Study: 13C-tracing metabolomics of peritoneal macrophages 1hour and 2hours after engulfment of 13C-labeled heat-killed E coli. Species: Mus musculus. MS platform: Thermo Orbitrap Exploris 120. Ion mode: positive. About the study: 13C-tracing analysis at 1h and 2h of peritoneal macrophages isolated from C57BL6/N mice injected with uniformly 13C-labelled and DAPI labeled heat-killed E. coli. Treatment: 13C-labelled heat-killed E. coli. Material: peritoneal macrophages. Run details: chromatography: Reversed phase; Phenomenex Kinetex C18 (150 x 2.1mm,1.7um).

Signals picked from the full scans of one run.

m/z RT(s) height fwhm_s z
131.974 23 3.4e5 4 -
68.993 23 1.4e5 3 -
112.018 24 6.1e5 2 -
119.086 24 2.0e5 20 -
181.996 24 8.9e4 12 -
176.972 24 5.0e5 3 -
97.515 24 4.8e5 2 -
100.510 24 8.1e5 2 -
141.114 24 3.1e5 18 -
112.018 25 5.6e5 3 -
112.520 25 4.2e4 2 -
101.012 25 6.7e4 7 -
159.969 25 6.8e5 10 -
184.986 25 4.1e5 4 -
118.086 26 2.0e5 2 -
97.515 26 5.0e5 6 -
172.956 26 2.2e5 9 -
187.960 26 4.2e4 23 -
68.994 26 1.5e5 4 -
282.910 26 8.8e4 24 -
114.972 26 5.4e4 22 -
112.520 26 5.1e4 5 -
154.990 27 6.6e5 5 -
181.996 27 8.0e4 2 -
119.086 27 2.0e5 13 -
87.004 28 4.4e5 7 -
276.897 28 7.9e4 26 -
146.961 28 6.1e4 26 -
169.977 29 1.1e5 26 -
186.956 29 7.8e5 10 -
176.972 29 5.6e5 9 -
184.986 29 4.0e5 3 -
131.974 29 3.5e5 9 -
130.967 29 2.6e5 26 -
156.991 29 1.2e5 10 -
159.965 29 8.2e4 25 -
259.894 29 5.6e4 22 -
102.034 30 4.9e5 6 -
219.019 30 5.4e4 22 -
148.977 30 2.6e5 6 -
201.008 30 3.0e5 15 -
181.996 30 7.2e4 6 -
83.037 31 6.1e4 2 -
199.988 31 3.0e5 26 -
128.951 31 1.9e5 26 -
112.018 31 5.5e5 2 -
81.521 32 9.0e5 9 -
118.086 32 1.9e5 7 -
97.515 32 4.7e5 2 -
184.986 32 4.0e5 2 -
171.993 32 3.8e5 25 1
118.528 32 2.8e5 3 -
204.967 32 1.2e5 24 -
112.520 32 5.3e4 3 -
227.983 32 4.4e4 20 -
68.994 32 1.3e5 3 -
155.003 32 6.7e4 27 -
94.045 32 7.4e5 1 -
73.532 32 6.2e5 1 -
110.542 33 3.3e5 1 -
111.549 33 2.0e5 1 -
91.028 33 9.8e5 1 -
74.032 33 1.8e5 1 -
310.170 33 9.8e4 2 3
102.533 33 5.5e4 2 -
83.038 33 1.1e6 2 -
71.029 33 6.0e5 2 -
110.542 33 5.0e5 1 -
128.019 33 4.1e5 2 1
82.022 33 3.7e5 2 -
102.536 33 3.1e5 2 -
83.039 33 2.8e5 2 -
95.044 33 2.7e5 2 -
94.546 33 2.7e5 2 -
110.009 33 2.5e5 2 -
235.000 33 2.2e5 2 -
102.553 33 2.2e5 2 -
94.547 33 1.8e5 2 -
74.531 33 1.6e5 2 -
99.034 33 1.5e5 2 -
91.543 33 1.5e5 2 -
255.944 33 1.1e5 2 -
103.561 33 1.1e5 2 -
239.967 33 1.1e5 1 -
104.542 33 1.0e5 2 -
104.031 33 9.5e4 2 -
169.046 33 9.3e4 2 -
90.028 33 9.3e4 2 -
225.911 33 7.7e4 2 -
71.529 33 7.6e4 1 -
232.928 33 7.2e4 1 -
129.979 33 6.7e4 2 -
250.961 33 6.4e4 2 -
257.977 33 5.9e4 2 -
184.961 33 5.9e4 25 -
81.014 33 5.8e4 2 -
162.007 33 5.6e4 2 -
255.939 33 5.0e4 2 -
82.014 33 4.8e4 2 -
111.043 33 4.8e4 2 -
211.984 33 4.7e4 2 -
244.947 33 4.5e4 2 -
273.955 33 4.2e4 1 -
143.997 33 8.1e5 2 1
88.023 33 5.4e5 2 -
95.061 33 4.1e5 2 -
123.040 33 3.3e5 2 1
111.039 33 3.1e5 2 -
97.992 33 2.2e5 2 -
84.960 33 1.6e5 2 -
115.964 33 1.6e5 4 -
152.036 33 1.4e5 2 -
271.916 33 1.3e5 2 -
113.084 33 1.3e5 2 -
185.023 33 9.3e4 2 -
100.033 33 8.8e4 2 -
243.922 33 8.4e4 2 -
70.514 33 8.3e4 2 -
74.033 33 8.1e4 2 -
100.025 33 8.0e4 2 -
91.524 33 7.4e4 2 -
72.009 33 6.1e4 2 -
141.051 33 6.0e4 2 -
146.030 33 5.8e4 2 -
266.938 33 5.5e4 2 -
103.051 33 4.6e4 2 -
253.011 33 4.5e4 2 -
214.918 33 4.5e4 2 -
111.010 33 4.5e4 1 -
97.534 33 4.4e4 2 -
91.028 34 1.0e6 2 -
91.025 34 1.4e5 1 -
156.966 34 1.3e5 26 -
109.579 34 9.8e4 1 -
100.042 34 7.9e4 2 -
139.018 34 7.1e4 2 -
393.079 34 5.6e4 1 -
260.924 34 5.1e4 2 -
204.134 34 4.9e5 2 1
102.571 34 4.2e5 2 -
117.576 34 1.3e5 1 -
111.519 34 1.1e5 3 -
129.576 34 9.2e4 1 -
218.150 34 8.1e4 1 -
234.145 34 8.0e4 1 -
248.160 34 6.4e4 1 -
131.579 34 5.7e4 1 -
151.950 34 4.4e4 1 -
124.584 34 4.2e4 1 -
133.097 34 4.0e5 1 -
130.086 34 3.5e5 2 -
326.089 34 1.2e5 1 -
298.097 34 1.1e5 1 -
213.098 34 1.0e5 1 -
276.155 34 6.6e4 1 -
323.091 34 6.5e4 1 -
185.983 34 6.3e4 2 -
174.009 34 6.3e4 1 -
214.012 34 6.1e4 2 -
246.156 34 5.7e4 2 -
262.151 34 5.7e4 1 -
279.086 34 5.6e4 3 -
149.953 34 5.5e4 1 -
136.146 34 5.4e4 2 -
285.088 34 4.1e4 1 -
245.186 34 3.9e4 1 -
156.077 34 4.2e5 2 -
116.071 34 1.1e5 1 -
188.176 34 1.0e5 2 -
123.594 34 7.6e4 2 -
220.935 35 4.9e5 2 -
134.069 35 2.6e5 2 -
191.077 35 2.1e5 1 -
152.947 35 1.7e5 2 -
177.061 35 1.2e5 2 -
169.095 35 1.1e5 2 -
241.129 35 8.5e4 2 -
204.957 35 7.9e4 2 -
170.958 35 6.2e4 2 -
155.079 35 4.9e4 1 -
193.974 35 4.7e4 2 -
170.092 35 4.3e4 4 -
288.922 35 5.6e5 2 -
425.215 35 3.4e5 2 1
189.160 35 2.9e5 1 -
356.910 35 2.8e5 2 -
424.897 35 2.5e5 1 -
372.882 35 2.4e5 2 -
508.857 35 1.9e5 1 -
219.083 35 1.9e5 1 -
197.101 35 1.8e5 2 -
492.884 35 1.8e5 1 -
253.910 35 1.7e5 2 -
272.944 35 1.7e5 2 -
576.845 35 1.7e5 1 -
441.189 35 1.5e5 2 -
236.907 35 1.5e5 2 -
560.872 35 1.3e5 1 -
225.915 35 1.0e5 2 -
696.846 35 9.8e4 1 -
306.895 35 9.6e4 2 -
327.052 35 8.8e4 1 -
340.932 35 8.5e4 1 -
178.059 35 7.9e4 2 -
349.892 35 7.7e4 2 -
476.907 35 7.2e4 1 -
764.834 35 7.1e4 1 -
365.193 35 6.8e4 2 -
374.882 35 6.4e4 1 -
200.041 35 6.2e4 1 -
281.905 35 5.9e4 2 -
313.036 35 5.0e4 1 -
277.910 35 5.0e4 1 -
544.895 35 4.9e4 1 -
361.890 35 4.8e4 1 -
556.861 35 4.2e4 1 -
184.889 35 4.0e4 1 -
462.862 35 1.1e6 1 -
770.851 35 1.1e6 1 1
122.925 35 9.7e5 1 -
394.874 35 8.9e5 1 -
106.951 35 8.6e5 1 -
666.824 35 7.2e5 1 -
734.812 35 7.1e5 1 -
854.813 35 7.0e5 1 1
530.849 35 6.6e5 1 -
838.839 35 6.5e5 1 -
598.837 35 6.3e5 1 -
326.887 35 5.6e5 1 -
802.799 35 5.3e5 1 1
304.895 35 4.5e5 2 -
906.826 35 4.3e5 1 -
922.800 35 4.3e5 1 -
752.832 35 4.2e5 1 -
870.787 35 4.1e5 1 -
684.844 35 3.8e5 1 -
726.825 35 3.8e5 1 -
710.851 35 3.4e5 1 -
190.912 35 3.4e5 1 -
828.806 35 3.0e5 1 -
692.831 35 3.0e5 1 -
794.812 35 3.0e5 1 -
676.857 35 3.0e5 1 -
820.819 35 2.9e5 1 -
760.818 35 2.9e5 1 -
658.837 35 2.5e5 1 -
642.863 35 2.5e5 1 -
778.838 35 2.4e5 1 -
440.870 35 2.4e5 2 -
938.774 35 2.3e5 1 -
265.112 35 2.0e5 1 -
700.818 35 2.0e5 1 -
478.836 35 1.9e5 1 -
274.873 35 1.9e5 1 -
846.825 35 1.9e5 1 -
862.800 35 1.7e5 1 -
888.807 35 1.7e5 1 -
750.786 35 1.6e5 1 -
836.793 35 1.6e5 1 -
410.848 35 1.6e5 1 -
124.923 35 1.5e5 1 -
546.823 35 1.5e5 1 -
608.869 35 1.4e5 1 -
624.844 35 1.3e5 1 -
464.859 35 1.3e5 1 -
644.832 35 1.2e5 2 -
616.856 35 1.2e5 1 -
628.859 35 1.2e5 1 -
712.820 35 1.1e5 1 -
974.814 35 1.1e5 1 -
780.808 35 9.7e4 1 -
592.818 35 9.6e4 1 -
456.844 35 9.2e4 2 -
668.823 35 9.2e4 1 -
275.892 35 8.7e4 2 -
532.847 35 7.7e4 1 -
524.831 35 7.6e4 1 -
408.919 35 7.5e4 1 -
176.936 35 7.5e4 1 -
355.058 35 7.4e4 1 -
388.856 35 7.4e4 1 -
660.806 35 7.4e4 1 -
715.829 35 6.8e4 1 -
417.880 35 6.0e4 1 -
301.075 35 5.7e4 2 -
193.131 35 5.3e4 2 -
232.897 35 5.2e4 2 -
728.794 35 5.0e4 1 -
491.033 35 4.8e4 1 -
322.868 35 4.4e4 1 -
235.057 35 4.1e4 1 -
510.857 35 4.1e4 1 -
173.078 35 4.0e4 2 -
352.898 35 3.9e4 2 -
202.078 36 9.2e5 17 -
144.063 36 2.8e5 1 -
156.042 36 2.4e5 2 -
623.007 36 1.5e5 1 -
320.869 36 1.3e5 2 -
708.806 36 9.5e4 1 -
357.250 36 8.4e4 1 -
185.115 36 6.6e4 2 -
122.081 36 7.5e5 2 -
277.062 36 5.9e5 2 -
351.057 36 4.8e5 1 -
299.044 36 4.3e5 1 -
207.972 36 4.1e5 1 -
419.045 36 3.9e5 1 -
487.032 36 2.7e5 1 -
223.946 36 1.7e5 1 -
150.014 36 1.4e5 1 -
140.068 36 1.0e5 2 -
241.031 36 6.8e4 1 -
193.082 36 6.2e4 2 -
185.990 36 5.6e5 1 -
305.001 36 4.0e5 1 -
237.972 36 2.7e5 1 -
201.964 36 1.6e5 1 -
76.039 36 1.4e5 3 -
191.040 36 1.4e5 2 -
179.982 36 1.3e5 1 -
320.975 36 1.3e5 2 -
120.966 36 1.2e5 1 -
216.923 36 1.1e5 3 -
177.025 36 1.1e5 1 -
238.045 36 8.7e4 1 -
199.991 36 8.2e4 1 -
215.965 36 5.0e4 1 -
142.026 36 9.6e5 2 -
283.019 36 8.9e5 3 1
206.055 36 7.9e5 1 -
296.066 36 5.8e5 1 -
106.050 36 5.3e5 1 -
133.061 36 3.7e5 1 -
178.009 36 2.6e5 2 -
235.092 36 2.5e5 2 -
289.023 36 2.5e5 1 -
217.082 36 1.8e5 1 -
408.084 36 1.4e5 1 -
222.029 36 1.4e5 1 -
155.043 36 1.4e5 1 -
123.515 36 1.4e5 1 -
234.108 36 1.4e5 1 -
105.111 36 1.2e5 1 -
386.103 36 1.2e5 1 -
204.995 36 1.2e5 1 -
332.987 36 1.1e5 1 -
257.074 36 7.5e4 2 -
216.063 36 5.4e4 1 -
223.006 36 5.1e4 2 -
258.110 37 1.0e6 1 -
163.978 37 9.9e5 1 -
295.001 37 8.7e5 1 -
398.033 37 8.4e5 1 -
420.015 37 7.1e5 1 -
90.055 37 5.2e5 1 -
220.968 37 4.4e5 1 -
131.501 37 4.1e5 1 -
441.997 37 3.7e5 1 -
169.058 37 3.6e5 1 -
203.150 37 2.8e5 1 -
273.019 37 2.7e5 1 -
463.979 37 2.5e5 1 -
140.506 37 2.2e5 1 -
116.034 37 1.7e5 1 -
325.005 37 1.6e5 1 -
132.520 37 1.4e5 1 -
331.070 37 1.4e5 1 -
298.993 37 1.4e5 3 -
479.953 37 1.3e5 1 -
121.012 37 1.3e5 1 -
414.038 37 1.3e5 1 -
511.117 37 1.2e5 1 -
176.103 37 1.2e5 1 -
112.007 37 1.1e5 1 -
104.071 37 1.1e5 2 -
408.034 37 1.1e5 1 -
430.016 37 1.1e5 2 -
222.968 37 1.0e5 1 -
207.097 37 9.1e4 1 -
119.993 37 8.9e4 1 -
267.041 37 8.3e4 1 -
353.052 37 8.2e4 1 -
128.998 37 8.0e4 1 -
132.501 37 8.0e4 1 -
318.978 37 7.9e4 1 -
296.996 37 7.8e4 1 -
149.003 37 7.2e4 1 -
141.506 37 7.2e4 2 -
156.027 37 6.8e4 1 -
165.976 37 6.6e4 1 -
451.998 37 6.4e4 1 -
346.987 37 6.0e4 1 -
224.964 37 5.8e4 1 -
316.055 37 5.8e4 1 -
214.955 37 5.2e4 1 -
340.979 37 5.1e4 1 -
261.971 37 4.9e4 2 -
152.032 37 3.9e4 2 -
316.982 37 1.0e6 1 -
